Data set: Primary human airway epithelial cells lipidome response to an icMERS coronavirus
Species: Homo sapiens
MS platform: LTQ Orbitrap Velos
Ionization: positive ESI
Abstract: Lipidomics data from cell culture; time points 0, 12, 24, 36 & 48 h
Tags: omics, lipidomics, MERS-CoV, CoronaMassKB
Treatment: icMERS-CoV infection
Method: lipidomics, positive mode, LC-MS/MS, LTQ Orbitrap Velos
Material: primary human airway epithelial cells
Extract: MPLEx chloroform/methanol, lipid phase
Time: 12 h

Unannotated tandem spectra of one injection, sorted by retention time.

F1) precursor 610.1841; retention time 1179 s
149.045 15
167.056 6
184.073 3
221.084 24
225.043 3
239.095 17
266.999 3
281.051 10
285.010 27
299.062 23
344.977 5
355.070 100
373.081 2
400.985 10
415.037 10
418.995 8
471.365 2
489.056 3

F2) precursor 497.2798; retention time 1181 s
184.040 4
399.158 2
405.259 5
437.302 4
439.178 4
441.264 100
442.257 14
478.723 5
479.368 16
480.554 5

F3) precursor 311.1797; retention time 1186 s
105.027 14
143.086 3
151.141 2
155.143 3
167.057 11
181.139 13
193.101 7
195.169 2
205.108 19
206.058 2
207.127 21
219.102 14
233.127 100
233.944 3
275.341 3
293.243 11

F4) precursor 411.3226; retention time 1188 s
223.151 7
235.189 11
253.257 19
289.222 20
291.204 6
323.309 10
333.218 18
337.326 8
351.323 20
353.294 11
365.381 8
369.221 10
375.413 11
379.227 7
392.665 10
393.301 100
394.278 31
411.321 40

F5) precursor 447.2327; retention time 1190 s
205.094 6
207.130 5
209.131 6
221.150 12
289.276 2
307.195 3
309.208 21
325.224 3
327.225 100
333.286 2
411.319 3
429.301 14
430.259 3
431.162 9

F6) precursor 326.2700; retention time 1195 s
105.042 3
183.038 100
206.127 4
207.191 3
208.190 2
233.147 4
234.160 6
248.243 3
298.360 22
308.254 24
309.279 10

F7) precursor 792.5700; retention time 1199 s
592.631 8
593.484 19
605.778 14
606.678 27
607.686 100
608.472 4
707.399 2
774.563 5
775.725 8

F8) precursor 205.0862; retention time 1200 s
135.108 72
145.098 13
146.910 7
149.112 100
163.098 67
169.185 18
177.183 27
183.833 6
187.181 27
188.210 6
199.009 17

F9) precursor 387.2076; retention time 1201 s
209.134 8
255.137 6
267.201 13
269.158 16
303.148 6
309.152 9
313.182 39
327.055 9
331.160 100
341.299 9
345.341 17
346.365 8
351.241 6
352.182 7
359.305 8
369.280 100
370.303 13
373.220 8

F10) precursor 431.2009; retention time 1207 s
117.053 20
167.029 20
193.072 11
207.060 9
219.057 7
223.053 7
231.109 9
237.100 44
249.051 7
307.154 24
309.112 9
311.165 17
320.913 17
327.149 13
335.174 12
353.177 33
385.168 100
413.240 36

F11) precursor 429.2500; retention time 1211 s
193.143 5
208.986 5
307.263 7
309.164 65
318.936 56
325.269 6
333.231 5
341.030 100
351.277 8
359.179 4
369.291 9
371.324 9
373.206 13
383.390 7
401.355 5
411.273 55
412.405 9
413.346 17

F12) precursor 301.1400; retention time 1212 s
140.127 30
149.102 11
215.262 6
223.116 8
231.095 6
239.180 7
240.224 13
241.241 8
243.220 11
245.205 12
255.199 8
259.220 5
264.119 33
265.153 5
282.344 44
283.207 100
284.265 6
292.262 15

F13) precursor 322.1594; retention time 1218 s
105.047 18
168.184 9
169.190 7
195.195 14
243.165 12
245.209 8
247.215 8
262.276 10
263.319 27
264.230 14
266.166 9
276.202 19
280.315 8
286.353 11
303.320 13
304.353 100
305.242 74
307.300 8

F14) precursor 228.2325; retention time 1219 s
88.115 11
102.040 8
112.003 4
126.147 6
140.120 8
165.133 13
167.168 7
168.078 10
169.129 19
182.152 8
184.066 15
193.143 17
195.226 7
197.865 6
200.212 12
210.206 100
211.095 57
228.233 65

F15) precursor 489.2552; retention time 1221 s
209.136 7
328.305 5
349.175 6
353.300 5
367.313 7
369.245 8
375.299 6
383.303 5
429.260 17
431.388 11
433.128 12
453.318 9
454.329 8
457.228 7
470.421 13
471.353 100
472.270 25
480.774 11

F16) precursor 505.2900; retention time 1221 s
91.097 5
105.034 14
108.044 100
149.045 13
164.920 7
207.007 5
221.113 7
252.056 6
271.086 6
301.064 7
342.164 6
363.287 9
364.293 83
412.044 12
418.340 17

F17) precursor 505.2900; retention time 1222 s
245.203 4
281.186 5
283.125 9
364.342 100
365.325 6
375.298 5
383.326 10
385.291 7
417.304 8
418.453 25
445.368 9
447.459 10
449.303 11
459.421 4
469.529 10
487.370 84
488.349 14
489.173 5

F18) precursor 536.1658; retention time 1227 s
149.045 60
167.056 21
184.074 7
221.084 9
223.064 8
225.043 8
239.095 8
281.051 50
299.062 100
326.966 4
341.018 6
344.977 30
355.069 3
359.029 14
415.037 20
417.857 5

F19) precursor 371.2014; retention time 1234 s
147.083 4
189.185 4
193.119 6
199.046 6
205.104 6
227.090 4
249.171 4
251.214 4
253.195 4
259.194 12
267.281 4
301.193 6
313.186 7
315.142 100
325.161 20
353.246 29
354.355 12
355.119 50

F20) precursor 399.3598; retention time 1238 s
199.039 12
255.259 9
296.319 100
299.183 79
300.060 2
321.247 2
339.261 2
381.352 13

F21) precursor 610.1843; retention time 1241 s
149.045 18
167.056 7
184.073 10
221.084 27
225.043 3
239.095 18
266.999 3
281.051 12
285.010 35
299.062 25
344.976 6
355.070 100
373.081 2
400.985 11
415.037 9
418.996 10

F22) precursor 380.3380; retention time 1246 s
221.090 4
222.214 4
238.271 2
266.246 2
288.234 2
320.348 3
321.278 3
322.340 3
324.370 6
334.202 2
344.385 10
345.236 4
362.272 58
363.295 100

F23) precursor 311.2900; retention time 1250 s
95.112 29
109.079 37
111.085 13
123.164 29
127.107 14
137.175 20
149.126 16
151.110 100
165.208 45
179.077 21
191.152 29
193.227 18
205.123 35
207.137 29
219.196 18
233.158 87
275.291 98
293.278 78

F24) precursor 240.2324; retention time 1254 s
100.137 44
114.154 3
120.076 15
141.141 9
164.214 6
180.168 3
181.209 100
198.188 3
222.247 16

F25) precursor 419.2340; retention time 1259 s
117.056 9
123.064 6
127.076 7
163.084 9
193.164 6
221.205 8
265.333 7
275.090 12
293.216 10
297.275 27
345.269 7
359.234 10
361.270 9
363.258 48
374.302 8
383.240 9
401.321 100
402.279 15

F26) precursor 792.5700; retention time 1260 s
605.725 18
606.694 19
607.695 100
733.513 3
774.720 10
775.675 5
784.262 2

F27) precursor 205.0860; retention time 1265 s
85.116 3
149.176 100
163.163 23
169.201 4
177.151 17
200.197 4

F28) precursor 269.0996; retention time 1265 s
81.070 5
111.099 5
123.089 9
141.154 4
151.145 5
155.094 6
163.170 5
165.202 4
179.096 3
191.178 7
193.242 4
195.185 5
209.264 5
211.265 4
227.201 4
233.292 42
237.291 17
251.227 100

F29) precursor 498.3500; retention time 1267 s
104.107 50
105.110 16
106.111 3
184.073 100
185.077 39
186.078 30
315.279 3
480.336 11
498.345 26

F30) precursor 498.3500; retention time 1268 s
104.077 6
105.059 2
184.013 18
185.018 6
186.033 4
478.390 4
479.405 27
480.404 100
481.392 3
498.351 3

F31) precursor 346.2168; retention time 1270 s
131.059 9
207.100 100
208.077 11
233.147 10
311.162 99
328.245 17
329.222 11

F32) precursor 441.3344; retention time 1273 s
269.199 12
301.248 9
315.218 46
321.048 29
337.289 20
348.311 23
357.307 9
363.316 19
367.342 12
381.249 16
382.399 12
383.385 8
395.266 8
405.318 11
409.486 8
423.273 100
424.504 25
432.929 22

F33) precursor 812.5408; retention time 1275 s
184.060 4
207.972 72
454.324 6
518.380 2
528.343 3
530.410 2
605.669 78
627.633 71
628.411 3
645.744 4
714.739 51
725.607 100
726.402 5
752.841 4
754.628 2
794.741 8
795.736 5

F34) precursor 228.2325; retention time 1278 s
98.044 6
123.074 6
131.130 5
136.025 9
151.007 5
152.153 4
153.177 7
154.126 5
163.188 6
164.169 19
168.196 12
170.054 36
182.183 31
192.198 21
193.122 12
196.201 14
200.222 24
210.112 100

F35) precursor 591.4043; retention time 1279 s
531.436 3
532.725 7
533.427 100
535.264 2
573.454 8
574.466 13

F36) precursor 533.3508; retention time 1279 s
91.054 3
93.070 2
95.086 2
103.039 3
105.034 7
107.086 2
115.055 3
193.101 22
391.285 12
392.288 100
421.174 3

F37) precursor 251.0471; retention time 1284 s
105.076 7
117.005 8
123.107 8
137.136 6
145.161 6
155.140 4
167.060 5
175.133 7
177.195 5
191.208 8
193.191 6
205.161 11
207.175 6
209.155 8
215.176 6
223.206 5
233.154 100
234.063 7

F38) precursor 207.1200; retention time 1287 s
91.054 100
129.070 63
178.078 2
179.086 3
207.117 90

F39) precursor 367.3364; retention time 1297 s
149.091 26
161.173 30
175.146 26
189.176 40
203.191 60
215.222 37
217.201 41
229.231 44
231.232 48
241.255 33
243.240 59
255.215 57
257.248 92
271.266 43
283.273 29
285.244 67
311.307 48
349.321 100

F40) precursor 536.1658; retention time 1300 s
149.045 49
167.056 18
221.085 9
223.064 10
225.043 4
239.095 7
281.051 51
299.062 100
326.966 3
341.018 6
344.977 23
355.071 2
359.029 15
415.037 42
417.858 3
476.870 3

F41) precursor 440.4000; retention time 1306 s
91.056 9
105.034 11
120.081 9
178.201 7
244.113 15
245.120 70
283.246 8
287.955 7
318.256 8
333.739 7
359.946 8
369.343 56
385.349 9
387.354 100
394.254 9
398.931 7
423.193 7
433.447 8

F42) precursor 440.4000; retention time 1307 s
367.424 5
368.403 2
369.367 33
386.423 3
387.430 75
404.352 3
420.439 4
422.409 100
423.338 6

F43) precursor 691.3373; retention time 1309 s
184.091 16
221.067 9
225.158 7
239.288 7
555.347 33
561.535 17
572.574 8
579.515 13
597.437 8
603.558 8
629.609 8
630.716 10
631.595 22
633.489 16
648.170 7
672.522 21
673.592 100
674.567 52

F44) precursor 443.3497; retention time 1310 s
193.046 8
219.153 7
221.196 8
311.282 6
321.239 14
323.189 36
324.363 17
325.228 6
339.203 13
365.338 10
369.145 10
383.341 8
385.326 15
387.231 12
397.293 7
407.249 7
425.310 100
426.331 18

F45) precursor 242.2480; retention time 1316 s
113.090 7
114.109 4
126.165 4
142.066 3
154.185 5
165.176 5
169.954 4
179.212 7
182.117 17
183.234 16
190.106 8
195.961 15
200.071 43
201.772 3
206.263 13
224.265 100
225.188 58
233.058 9

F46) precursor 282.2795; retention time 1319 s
109.149 2
121.097 4
135.106 3
137.156 2
149.170 2
165.106 2
193.072 2
198.229 2
211.188 13
212.078 3
240.169 2
247.269 9
252.215 48
253.161 2
254.241 2
264.243 58
265.176 22
282.275 100

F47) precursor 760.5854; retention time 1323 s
184.034 100
281.061 13
282.078 6
283.026 7
354.952 3
429.213 3
430.065 3
431.172 5
501.691 3
503.142 5
504.200 8
505.203 16
547.376 12
575.654 19
699.194 2
725.507 3
742.414 7
743.494 6

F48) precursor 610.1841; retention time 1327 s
149.045 16
167.055 5
184.073 18
185.077 4
221.084 23
225.043 2
239.095 17
266.999 2
281.051 10
285.010 26
299.062 23
344.976 5
355.070 100
373.080 2
400.985 10
415.037 10
418.995 9
489.056 2

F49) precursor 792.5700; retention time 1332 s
605.656 17
606.627 16
607.604 100
774.591 5
775.628 4

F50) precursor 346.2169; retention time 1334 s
131.068 5
160.198 2
205.125 3
207.059 92
207.966 3
233.076 11
268.258 3
283.345 5
286.246 3
310.059 4
311.193 100
328.307 20
329.222 11

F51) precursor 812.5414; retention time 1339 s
184.095 7
207.921 73
208.757 3
454.380 5
548.478 2
605.644 91
627.631 53
628.269 2
639.490 8
645.685 5
714.647 37
725.651 100
726.892 5
727.586 3
752.691 4
753.608 3
794.367 5
795.746 7

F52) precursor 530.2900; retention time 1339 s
120.966 58
133.101 3
145.998 4
164.008 100
222.998 3
367.285 54
389.267 44
441.238 31
484.280 3
487.244 92
530.288 27

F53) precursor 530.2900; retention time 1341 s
163.939 12
389.298 11
441.282 5
484.345 13
485.374 5
487.285 100
488.213 2
512.423 3
513.434 3

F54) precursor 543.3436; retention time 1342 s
323.231 8
349.393 11
405.463 19
439.303 11
445.738 9
455.403 11
469.448 8
480.424 15
483.216 20
485.462 44
487.294 7
498.513 8
500.454 12
507.244 14
508.466 28
525.447 100
526.367 77
533.923 16

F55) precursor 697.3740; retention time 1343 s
95.086 4
120.966 9
133.086 5
184.073 11
235.124 4
369.183 32
398.258 35
433.156 8
455.995 4
513.356 6
514.360 6
544.510 4
556.059 4
577.517 25
583.259 14
599.500 11
611.326 56
639.321 100

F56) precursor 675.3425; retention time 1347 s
183.962 100
184.916 12
221.116 25
225.203 14
239.089 9
249.062 9
325.161 13
351.220 29
463.230 14
539.409 9
555.495 15
577.519 14
615.427 21
617.823 15
619.289 85
629.391 8
657.469 71
658.499 9

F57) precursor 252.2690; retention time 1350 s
109.122 30
123.085 9
126.143 10
138.173 34
140.146 8
153.159 11
165.109 8
172.846 7
177.217 8
180.167 32
192.169 13
193.104 6
207.166 6
210.254 24
216.241 6
225.218 36
234.202 100
235.123 35

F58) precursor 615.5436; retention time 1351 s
140.134 2
364.400 3
460.488 7
476.467 39
502.522 10
503.507 100
504.493 4
598.542 3

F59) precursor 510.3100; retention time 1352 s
104.107 5
184.073 16
367.284 21
368.288 18
369.291 100

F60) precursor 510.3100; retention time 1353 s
367.375 25
368.367 20
369.344 100
369.971 7
492.460 5
493.492 3

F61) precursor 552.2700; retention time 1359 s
90.977 1
167.980 8
184.073 16
185.077 4
185.990 2
186.077 1
441.238 28
463.220 1
484.280 6
506.262 24
509.224 3
552.268 100

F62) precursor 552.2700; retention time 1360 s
168.017 4
184.052 14
185.085 4
441.302 25
484.345 32
485.359 3
506.354 100
507.360 6
509.363 5
533.450 3
534.439 11
535.406 3

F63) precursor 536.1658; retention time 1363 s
149.045 49
167.055 18
221.084 10
223.064 9
225.043 4
239.095 7
281.051 47
299.062 100
326.966 4
341.018 6
344.977 22
355.070 2
359.029 16
415.037 35
417.858 3
476.869 3

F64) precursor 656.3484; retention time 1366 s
300.329 8
356.312 10
357.244 13
471.331 7
520.298 7
541.448 21
580.400 7
595.266 5
596.414 10
597.361 25
598.453 6
599.397 6
600.333 8
624.441 5
638.418 56
639.484 100
640.524 5
648.012 7

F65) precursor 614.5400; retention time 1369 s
140.103 4
415.287 6
460.477 14
475.456 27
476.465 15
501.491 8
502.485 100
503.474 49
596.416 2
597.519 6
599.582 3

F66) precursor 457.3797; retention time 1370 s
255.129 9
271.223 7
325.281 6
337.261 11
339.302 6
367.299 8
379.336 5
383.187 8
397.367 20
398.264 9
399.342 28
401.334 17
411.421 5
415.316 6
421.212 6
425.212 17
439.318 100
440.386 15

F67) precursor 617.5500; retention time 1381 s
365.269 3
461.509 4
462.441 5
476.552 5
477.484 21
478.455 31
503.554 12
504.481 66
505.488 100
557.365 5
559.374 5
574.611 3
581.405 90
582.418 3
599.432 12
600.484 7
602.705 2
608.465 4

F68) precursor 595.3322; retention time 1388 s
409.220 10
457.507 23
467.717 11
477.379 10
517.447 9
519.591 13
520.573 10
531.801 11
533.345 10
535.280 15
537.484 23
559.419 19
561.383 9
563.521 9
576.911 27
577.532 100
578.248 52
586.714 65

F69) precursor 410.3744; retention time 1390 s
279.268 7
307.207 8
309.349 7
323.313 6
333.240 13
337.325 4
348.370 8
350.321 64
352.347 39
364.415 9
365.246 7
367.261 5
368.287 6
369.225 31
375.389 9
378.347 4
392.463 100
393.347 54

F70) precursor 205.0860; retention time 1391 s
121.073 7
123.159 14
134.101 21
135.145 15
146.945 17
149.119 100
161.100 21
163.083 60
163.960 15
177.199 14
200.184 10
203.097 5

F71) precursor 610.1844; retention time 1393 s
149.045 16
167.056 6
184.073 5
221.085 25
225.044 3
239.095 17
266.999 2
281.052 11
285.010 28
299.062 22
344.977 5
355.070 100
373.080 2
400.985 10
415.037 12
418.996 7
489.056 2

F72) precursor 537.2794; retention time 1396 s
167.098 6
193.051 14
194.120 9
283.084 6
295.132 23
296.133 29
297.174 8
298.210 12
313.198 9
314.229 12
321.127 6
322.141 12
399.269 29
400.227 100
418.225 13
505.089 26
520.432 28
521.193 66

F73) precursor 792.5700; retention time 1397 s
605.651 14
606.618 17
607.718 100
774.513 7
775.532 5

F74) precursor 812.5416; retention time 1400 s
184.074 5
207.929 82
454.339 6
548.438 3
605.668 93
606.738 2
627.615 62
645.688 7
714.639 46
725.563 100
726.539 4
727.667 2
752.875 2
794.636 5
795.697 6
812.539 10
